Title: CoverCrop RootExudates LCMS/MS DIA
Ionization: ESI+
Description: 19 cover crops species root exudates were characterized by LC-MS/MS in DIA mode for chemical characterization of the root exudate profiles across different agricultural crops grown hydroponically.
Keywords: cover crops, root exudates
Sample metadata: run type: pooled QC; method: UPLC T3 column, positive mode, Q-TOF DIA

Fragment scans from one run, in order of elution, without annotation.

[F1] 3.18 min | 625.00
77.0388   821
84.9599   9999
91.0544   1448
96.9617   1330
97.9702   2175
112.1138   878
115.0554   1014
116.9772   1120
120.0819   1099
128.0632   829
140.0685   1449
156.0810   1377
167.0603   1688
201.0466   5854
279.0945   6645
280.0995   1109
380.0942   1136
381.2021   1164
393.2472   9345
394.2509   1525
425.1369   925
496.2450   979

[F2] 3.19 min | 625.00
79.0554   1004
84.9598   9999
91.0547   1587
96.9619   1755
97.9687   2167
112.1116   1031
115.0557   1204
116.9762   1221
120.0816   1385
140.0669   2088
156.0808   1263
162.0378   1778
167.0616   3247
201.0462   5136
279.0938   6664
280.0956   1261
301.0760   1146
380.0967   1723
381.2006   1256
393.2467   5331
425.1439   2326
496.2463   1163

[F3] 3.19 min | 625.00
84.9597   9999
91.0543   2070
96.9603   1496
97.9682   1948
107.0493   954
116.9785   1290
120.0820   1174
130.0474   985
140.0693   2051
146.0609   1075
156.0817   1409
162.0376   1997
167.0611   3091
169.0747   1182
201.0466   5336
229.1416   956
279.0940   6103
301.0752   1079
339.1279   876
380.0958   1568
393.2476   3252
425.1433   2802

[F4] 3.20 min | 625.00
84.9599   9999
91.0546   1805
96.9614   1506
97.9694   2400
112.1117   1064
115.0539   935
116.9777   1014
120.0816   1092
130.0536   879
140.0691   1698
146.0599   1758
162.0368   1789
167.0609   3823
201.0466   6240
212.1284   918
279.0928   6948
280.0997   1361
301.0754   1337
380.0946   1100
393.2470   1134
425.1417   3794
426.1474   1010

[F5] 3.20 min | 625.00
84.9598   9999
91.0533   1861
96.9621   1706
97.9695   2102
100.0759   965
112.1129   1393
115.0549   1085
120.0810   1027
130.0487   1065
140.0661   1321
146.0597   1612
162.0380   2284
167.0613   4253
169.0752   1219
201.0469   6410
208.0625   984
279.0935   5468
280.0950   892
301.0758   987
380.0960   1888
393.2485   1722
425.1416   4921

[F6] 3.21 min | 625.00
84.9600   9999
91.0547   2063
96.9624   1546
97.9698   2279
107.0492   1014
112.1116   1659
115.0551   1256
120.0813   1473
140.0493   1035
140.0700   2203
146.0608   2763
162.0390   2055
167.0611   4814
169.0754   1496
201.0475   6630
279.0940   8007
280.0951   1501
301.0756   1639
379.1010   1014
380.0955   2212
393.2462   1366
425.1414   5917

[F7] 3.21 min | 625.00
77.0399   1113
84.9599   9999
91.0555   2165
97.9669   1824
107.0500   1150
112.1121   1332
115.0553   1373
116.9767   1255
128.0352   1511
140.0678   1387
146.0622   2082
162.0361   1434
167.0614   4475
169.0748   1267
201.0469   6928
212.1293   1124
279.0939   8695
280.0994   1413
301.0731   1133
380.0977   2075
393.2457   1897
425.1425   5004

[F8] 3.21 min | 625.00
84.9601   9999
91.0546   2820
96.9611   1274
97.9689   1617
107.0513   1034
112.1127   1404
115.0550   1230
128.0352   2059
130.0511   1305
140.0482   1026
140.0690   1806
146.0616   1482
162.0367   1429
167.0614   3750
169.0728   1249
201.0461   6327
279.0941   6801
280.0972   1036
301.0755   1293
380.0949   2095
393.2521   1351
425.1415   4138

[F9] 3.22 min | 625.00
84.9598   9999
91.0538   2531
96.9618   1525
97.9691   2500
100.0770   1351
128.0352   2033
130.0471   1110
140.0498   1267
140.0714   1394
146.0614   1157
162.0396   1852
167.0610   4392
169.0766   2021
201.0469   7797
202.0526   1223
279.0942   7363
280.0971   1217
296.1588   1360
380.0974   2376
380.2164   1492
425.1430   3696
455.1166   1771

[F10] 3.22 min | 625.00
84.9599   9999
91.0538   2156
96.9627   1567
97.9690   1828
105.0702   904
115.0562   1454
128.0351   3008
140.0493   1167
140.0701   1217
162.0374   1614
167.0611   4013
169.0762   1784
201.0470   6284
279.0942   6640
280.0964   976
296.1634   1518
380.0963   2406
380.2172   1867
389.1793   970
393.2483   1617
425.1440   2695
455.1138   988

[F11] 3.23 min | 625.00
84.9598   9999
91.0549   2595
96.9616   1837
97.9694   2463
115.0550   1827
128.0360   3874
140.0494   1993
140.0668   1719
162.0396   2469
162.1027   1355
167.0606   6259
168.0652   1405
169.0745   2002
201.0469   6581
279.0942   6747
296.1609   2575
380.0965   2942
380.2173   2417
392.2183   1368
393.2462   1931
425.1409   2600
455.1179   1498

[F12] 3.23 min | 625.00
84.9600   9999
91.0550   2242
96.9609   1236
97.9693   2030
107.0505   1167
115.0531   1116
116.9773   1124
128.0353   3488
140.0506   2236
140.0683   1634
162.0380   2157
167.0609   7944
169.0772   3349
201.0470   6230
279.0951   7172
280.0970   1232
296.1601   1754
380.0967   2673
380.2164   2192
392.2159   1610
393.2466   1512
425.1430   3093

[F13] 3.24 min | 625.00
84.9598   9999
91.0544   2254
96.9610   1166
97.9689   2195
115.0553   2041
116.9768   1146
128.0347   3955
140.0483   2098
162.0354   1865
167.0607   8827
168.0653   1350
169.0771   2112
177.0553   1604
201.0470   7109
279.0942   7607
296.1609   1189
380.0952   3220
380.2163   1276
389.1793   1202
392.2162   1869
393.2474   1537
425.1431   3596

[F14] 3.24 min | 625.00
84.9598   9999
91.0547   1993
96.9617   1362
97.9696   2027
112.0399   1650
115.0552   1564
116.9764   1374
128.0349   4016
140.0510   2430
140.0685   1296
162.0383   2951
167.0608   8319
168.0658   1217
169.0766   3130
177.0568   1481
201.0465   6601
279.0937   6435
280.0988   1439
380.0975   2737
392.2163   1758
393.2473   2563
425.1421   3374

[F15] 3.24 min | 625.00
84.9600   9999
91.0542   2135
96.9620   1494
97.9696   1976
107.0488   1128
112.0388   1208
115.0540   1466
116.9765   1146
128.0349   4282
140.0501   2167
140.0668   1212
162.0379   2690
167.0608   6108
168.0648   1070
169.0750   2257
201.0473   6035
279.0941   6659
380.0966   2749
380.2167   1260
392.2144   1285
393.2473   2270
425.1412   3813

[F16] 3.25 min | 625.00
84.9599   9999
91.0550   2261
96.9612   1308
97.9688   1599
107.0493   969
112.0392   1200
115.0533   1085
117.0572   1060
128.0354   3613
140.0489   1139
149.0244   1056
162.0391   3115
167.0617   4431
169.0766   2536
201.0462   5742
202.0530   1009
279.0944   5746
380.0956   2951
380.2146   1401
392.2170   1092
393.2481   2025
425.1413   3479

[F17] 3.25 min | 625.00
84.9599   9999
91.0547   2485
97.9684   1980
107.0491   1304
112.1111   1104
115.0547   1450
117.0591   1097
128.0343   4094
149.0240   1305
162.0375   3693
167.0616   3469
169.0766   1838
201.0468   6635
204.9819   1476
279.0938   7543
280.0945   1061
380.0953   4069
380.2155   1761
392.2167   1165
393.2446   2315
393.2587   1128
425.1407   4336

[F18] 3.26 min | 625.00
84.9599   9999
91.0541   2004
96.9610   1103
97.9697   2257
112.1130   1181
115.0534   1395
128.0356   5488
149.0233   1615
162.0377   3955
167.0616   2224
169.0785   2411
201.0467   7206
204.9817   2052
237.0007   1376
279.0941   7665
280.0964   1196
301.0801   1305
380.0961   5790
380.2138   2051
392.2174   1539
393.2446   2859
425.1421   4047

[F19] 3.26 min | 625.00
84.9602   9999
91.0547   2995
97.9682   2157
115.0540   1330
117.0580   1542
128.0351   5205
149.0233   1991
162.0375   6835
167.0637   2245
169.0780   2531
201.0462   7270
204.9810   3296
236.9975   1595
265.9509   1413
279.0949   8144
301.0748   1357
380.0957   9276
380.2171   1977
389.1804   1304
392.2182   1589
393.2480   3693
425.1413   5361

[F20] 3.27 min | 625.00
84.9599   7304
91.0542   1838
97.9690   1284
107.0481   835
112.1121   909
115.0546   933
117.0552   849
128.0348   3711
149.0238   1432
162.0367   6166
169.0777   1791
201.0467   6088
204.9811   2646
236.9972   1080
265.9517   1284
279.0935   5512
380.0945   9999
380.2118   1117
381.0993   1022
389.1826   1029
393.2461   1999
425.1421   5839

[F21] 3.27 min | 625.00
84.9598   6596
91.0547   1998
97.9691   1113
107.0486   1115
115.0551   1355
117.0581   1328
128.0347   3298
149.0238   1575
162.0380   7358
169.0766   1963
201.0467   5126
204.9814   2505
251.0930   1000
265.9514   1046
279.0935   4960
280.0988   1039
357.0183   1027
380.0949   9999
381.0997   1399
393.2468   2607
425.1418   8510
426.1456   1157

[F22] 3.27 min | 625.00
84.9598   6972
91.0543   1871
97.9696   1251
115.0548   1125
117.0561   950
128.0355   3530
149.0248   1952
162.0375   6962
169.0771   2661
201.0469   4292
204.9818   2517
236.9982   1428
251.0943   1351
265.9514   1137
279.0942   4707
312.1966   926
357.0177   989
380.0955   8129
385.9739   1034
393.2455   2768
425.1416   9999
426.1479   1548

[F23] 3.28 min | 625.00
84.9597   6923
91.0546   1623
97.9687   1142
115.0536   1104
117.0583   1438
128.0349   4384
149.0233   2010
162.0380   7074
169.0777   3117
201.0467   5317
204.9814   2883
236.9991   1340
251.0934   2113
265.9520   1056
279.0943   5019
312.1958   1422
357.0181   1069
380.0963   6044
385.9722   1117
393.2476   4785
425.1420   9999
426.1453   1498

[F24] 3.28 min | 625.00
84.9599   8012
91.0545   2280
115.0549   1888
117.0583   1689
128.0350   5942
149.0234   3105
162.0378   8027
169.0777   3610
201.0472   5532
204.9806   4050
236.9983   2007
251.0928   4155
279.0939   6430
312.1959   1667
357.0191   1815
363.1620   1539
380.0949   3857
385.9725   1555
393.2472   9999
394.2495   1482
425.1429   9545
426.1480   1621

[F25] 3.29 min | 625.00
84.9596   6098
91.0547   1781
97.9692   1496
117.0580   1548
128.0351   6279
149.0230   2328
162.0379   5556
169.0770   2834
201.0467   3942
204.9810   3625
236.9982   1313
251.0920   3984
265.9521   1431
279.0934   4382
312.1966   2441
357.0184   1420
363.1642   1488
380.0960   1614
385.9750   1526
393.2474   9999
394.2487   1625
425.1427   4838

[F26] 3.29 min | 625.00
84.9599   7514
91.0552   1835
97.9695   1736
115.0540   1390
117.0572   1642
128.0348   8193
149.0227   2071
162.0377   5883
169.0782   1825
201.0465   3942
204.9816   4060
236.9985   1588
251.0913   4050
279.0935   4345
312.1960   2556
349.1838   1442
357.0185   1584
363.1646   1706
385.9733   1620
393.2470   9999
394.2490   1667
425.1428   2812

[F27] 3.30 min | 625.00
84.9599   7685
91.0547   1815
100.0400   1506
117.0582   1794
128.0353   9999
149.0235   2245
162.0373   7060
169.0766   1277
201.0468   5156
204.9815   3552
228.1226   1627
236.9980   1503
251.0933   3894
265.9514   1676
279.0937   6430
312.1962   4011
349.1844   1843
357.0189   1351
363.1633   1407
385.9719   1311
393.2478   8217
425.1438   1599

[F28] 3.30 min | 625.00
84.9599   8983
91.0549   2490
96.9615   1444
97.9697   1568
117.0575   2024
128.0348   9999
146.0456   1565
149.0240   2489
162.0373   8202
201.0468   6215
204.9814   4004
228.1227   1793
236.9981   1555
265.9516   1849
279.0934   6493
312.1962   5629
349.1830   3413
357.0217   1604
363.1624   1820
385.9709   1449
389.1804   1442
393.2469   5248

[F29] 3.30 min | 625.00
84.9599   9691
91.0548   2810
97.9697   2151
117.0584   2374
128.0353   8730
149.0217   2364
162.0379   9999
201.0469   5947
204.9817   4260
210.9997   1170
228.1229   1244
236.9969   1857
265.9519   1608
279.0938   7099
301.0766   1484
312.1972   6786
349.1844   4387
357.0215   1251
363.1657   2563
385.9695   1140
389.1773   1227
393.2479   2820

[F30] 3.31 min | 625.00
84.9603   9057
91.0542   2413
96.9617   1268
97.9688   1304
117.0586   1759
118.0653   986
128.0354   5478
149.0235   2590
162.0374   9999
163.0423   1313
201.0471   5883
204.9814   3825
220.9535   954
236.9989   1649
265.9527   1452
279.0939   6450
312.1961   6318
349.1836   5742
357.0190   1329
363.1635   2107
385.9725   1611
393.2454   1376

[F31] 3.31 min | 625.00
84.9599   6625
91.0549   2593
97.9695   1260
115.0544   921
117.0574   1675
128.0346   2287
128.0445   1255
149.0232   2392
162.0376   9999
163.0402   1091
201.0472   5385
204.9808   3601
210.9986   1097
220.9559   1047
236.9986   1583
265.9525   1407
279.0935   4611
312.1960   5790
349.1835   5981
357.0193   1570
363.1629   2389
385.9727   1542

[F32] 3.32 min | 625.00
84.9594   6410
91.0538   2308
97.9683   1216
117.0585   2031
118.0649   1133
128.0345   1504
149.0243   2761
162.0373   9999
201.0470   4758
204.9811   4741
211.0004   1250
220.9548   1269
236.9974   1636
265.9514   1792
279.0939   5380
301.0785   1095
312.1959   6572
313.1998   1092
349.1829   7338
357.0198   2176
363.1631   2153
385.9736   2209

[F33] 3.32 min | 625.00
84.9601   6152
91.0547   2090
97.9694   961
117.0574   1758
128.0487   1590
149.0233   3110
162.0378   9999
201.0467   4331
204.9816   5327
210.9998   1191
220.9546   1255
236.9973   1642
265.9518   1658
279.0938   4550
312.1961   7572
313.1999   1160
349.1837   9135
350.1902   1012
357.0197   3132
363.1632   2495
385.9727   3159
425.1421   1307

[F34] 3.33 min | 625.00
84.9603   5000
91.0545   1692
117.0571   1683
118.0646   949
128.0511   1363
149.0232   3645
162.0378   9184
201.0475   3347
204.9813   5761
210.9985   1274
220.9528   1266
236.9985   1723
265.9522   1938
279.0942   3957
312.1962   8427
313.2007   1321
349.1832   9999
350.1883   1295
357.0188   3503
363.1631   2385
385.9717   3708
425.1428   1286

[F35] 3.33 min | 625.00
84.9596   4084
91.0553   1454
117.0572   1918
128.0505   1196
149.0238   2651
162.0374   8554
201.0470   3835
204.9808   4985
210.9977   966
220.9548   1198
236.9986   1378
265.9514   1517
279.0945   3381
312.1961   8349
313.2009   1498
349.1832   9999
350.1881   1070
357.0186   3191
363.1633   1963
385.9726   3318
409.1092   1084
425.1420   1078

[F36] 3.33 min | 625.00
84.9600   3662
91.0540   1069
117.0580   2254
118.0653   1021
128.0496   1629
149.0234   2284
162.0377   9442
189.0045   836
201.0470   2551
204.9811   4296
220.9527   922
236.9973   1391
265.9524   1211
279.0941   2856
312.1964   6865
313.1985   1077
349.1838   9999
350.1869   1241
357.0200   2268
363.1639   1903
385.9715   2376
409.1106   1131

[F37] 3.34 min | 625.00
84.9599   2452
91.0547   937
117.0574   2240
118.0656   993
128.0496   1307
129.0579   797
149.0233   1258
162.0375   9999
163.0411   771
201.0474   1927
204.9814   2014
265.9513   689
279.0941   2275
312.1960   3369
324.0894   675
349.1836   8661
350.1876   1005
357.0198   1133
363.1625   1291
371.1971   769
385.9719   1124
409.1113   879

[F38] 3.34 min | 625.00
84.9600   2359
89.0390   431
91.0542   680
117.0573   1766
118.0641   939
128.0498   1410
129.0568   615
149.0236   777
162.0373   9999
163.0411   948
201.0464   1971
204.9808   1051
265.9531   458
279.0935   1765
312.1965   1706
324.0890   826
349.1834   7704
350.1878   954
363.1632   993
371.1974   1003
385.9722   542
409.1117   509

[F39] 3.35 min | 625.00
84.9600   2145
91.0540   594
97.9700   426
117.0580   1875
118.0652   717
128.0509   1389
129.0570   542
149.0244   437
162.0376   9999
163.0406   994
201.0468   1610
204.9810   615
279.0945   1538
312.1962   765
324.0899   895
349.1836   8246
350.1896   1144
363.1648   749
371.1967   1178

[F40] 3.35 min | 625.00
84.9596   2497
91.0551   731
97.9692   518
117.0575   1584
118.0649   665
121.0877   447
128.0511   1200
129.0569   503
130.0655   402
140.0710   401
162.0378   9999
163.0420   895
164.0366   450
201.0462   1765
279.0940   1983
312.1976   477
324.0910   804
349.1837   9999
350.1874   1199
363.1627   879
371.1963   1076

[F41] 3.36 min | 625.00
84.9597   2685
91.0541   499
97.9691   522
117.0576   817
118.0661   727
121.0890   472
128.0505   846
162.0375   6435
163.0407   457
201.0464   1693
279.0936   1682
324.0908   442
349.1832   9999
350.1870   1431
363.1628   632
371.1973   707

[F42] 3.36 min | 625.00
84.9595   2593
91.0544   483
97.9695   476
117.0585   541
121.0895   476
128.0518   492
162.0373   3589
201.0464   1348
279.0947   1614
349.1833   9999
350.1870   1214
363.1641   754

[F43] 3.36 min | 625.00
84.9601   2392
91.0556   608
97.9690   538
121.0876   582
162.0377   1805
201.0469   1609
279.0933   2041
349.1836   9999
350.1870   1144
363.1627   728

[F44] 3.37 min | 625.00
84.9596   2221
91.0543   458
121.0898   494
162.0376   768
201.0464   1589
279.0939   1833
349.1833   9999
350.1861   1204
363.1619   711

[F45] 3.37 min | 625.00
84.9600   2190
97.9696   430
121.0896   460
201.0464   1373
279.0943   1957
349.1832   9999
350.1870   1280
363.1633   687

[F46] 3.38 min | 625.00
84.9599   2264
91.0539   400
97.9689   453
121.0884   494
201.0476   1726
279.0936   1422
349.1837   9999
350.1873   1401
363.1629   732

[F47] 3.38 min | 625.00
84.9597   2162
97.9696   437
121.0884   404
201.0464   1258
279.0936   1459
349.1833   9999
350.1870   1242
363.1652   782

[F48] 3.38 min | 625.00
84.9600   2304
91.0543   541
97.9684   406
121.0891   576
201.0463   1164
279.0941   1579
349.1833   9999
350.1876   1322
363.1616   743

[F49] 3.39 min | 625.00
84.9598   2193
91.0543   456
97.9694   442
121.0890   678
201.0465   1592
279.0928   1601
349.1832   9999
350.1870   1316
363.1635   871

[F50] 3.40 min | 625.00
84.9599   1667
97.0401   400
121.0890   726
201.0466   1100
279.0940   1177
349.1829   9999
350.1866   1271
363.1620   1448
503.2493   630

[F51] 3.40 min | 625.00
84.9597   2959
89.0595   583
97.0395   630
97.9695   442
201.0480   644
279.0946   809
349.1843   9999
350.1875   1278
363.1637   1088
503.2524   702

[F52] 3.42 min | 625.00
84.9600   1064
201.0466   691
279.0940   763
349.1833   9999
350.1870   1327
503.2513   444

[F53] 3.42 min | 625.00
84.9602   1465
201.0470   978
279.0939   947
349.1837   9999
350.1872   1296

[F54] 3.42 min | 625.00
84.9602   2531
91.0550   447
96.9622   453
97.9695   465
191.0817   402
201.0464   1653
279.0944   1999
349.1834   9999
350.1877   1128
394.2324   502
496.2426   489

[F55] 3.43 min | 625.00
84.9597   5522
91.0540   620
96.9615   737
97.9680   973
107.0494   591
116.9770   565
140.0690   622
191.0829   885
201.0471   3808
213.0906   510
229.1446   507
245.1350   645
279.0943   4365
280.0985   719
301.0719   518
312.1945   632
347.1221   722
349.1836   9999
350.1880   1175
394.2303   1086
496.2438   921
503.2511   532

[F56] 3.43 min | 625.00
84.9599   9999
91.0544   2141
96.9619   1515
97.9697   1941
112.1133   1089
115.0538   889
116.9761   1035
120.0805   895
140.0690   1496
191.0815   1230
201.0469   6215
229.1413   980
245.1366   843
279.0940   6596
301.0768   908
309.1334   981
312.1955   1644
326.1775   866
347.1216   1509
349.1845   7314
394.2325   2481
496.2437   1990

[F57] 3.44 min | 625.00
84.9600   9999
91.0544   1715
96.9626   1396
97.9696   1721
107.0499   1051
112.1121   958
115.0530   932
116.9774   1084
140.0686   1113
191.0819   1515
201.0468   6391
279.0933   7773
280.0978   916
301.0743   1053
309.1289   1138
312.1975   2149
326.1779   1350
347.1232   1769
349.1836   2627
394.2311   2107
496.2438   1909
506.3297   851

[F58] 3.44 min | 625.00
84.9601   9999
91.0542   1323
96.9607   1262
97.9689   1594
116.9784   1137
120.0812   1060
140.0681   1589
191.0813   2220
201.0470   6738
229.1433   1034
279.0942   7690
280.0974   1041
301.0761   1514
309.1319   954
312.1971   2568
326.1731   1248
347.1214   2754
349.1843   1814
394.2309   2807
496.2438   3008
503.2506   993
506.3308   884

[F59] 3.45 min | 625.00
84.9601   9999
91.0563   1626
96.9607   1406
97.9687   2038
107.0505   1006
112.1125   1176
120.0819   1000
140.0702   1853
191.0818   3606
201.0470   6630
229.1429   911
267.1288   843
279.0937   6742
280.0974   1106
287.1113   1628
309.1303   962
312.1963   3393
347.1212   4653
394.2310   2534
496.2463   2861
497.2484   981
506.3326   846

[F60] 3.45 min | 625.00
84.9597   9999
91.0544   1545
96.9617   1260
97.9688   2036
107.0510   1155
112.1118   997
120.0815   1052
140.0683   1417
191.0814   3530
192.1395   1013
201.0474   7045
220.1328   1144
279.0942   7309
280.0964   1086
287.1097   2290
301.0743   1042
312.1962   4128
347.1212   4292
394.2313   2778
496.2440   2988
503.2505   1272
506.3341   1168
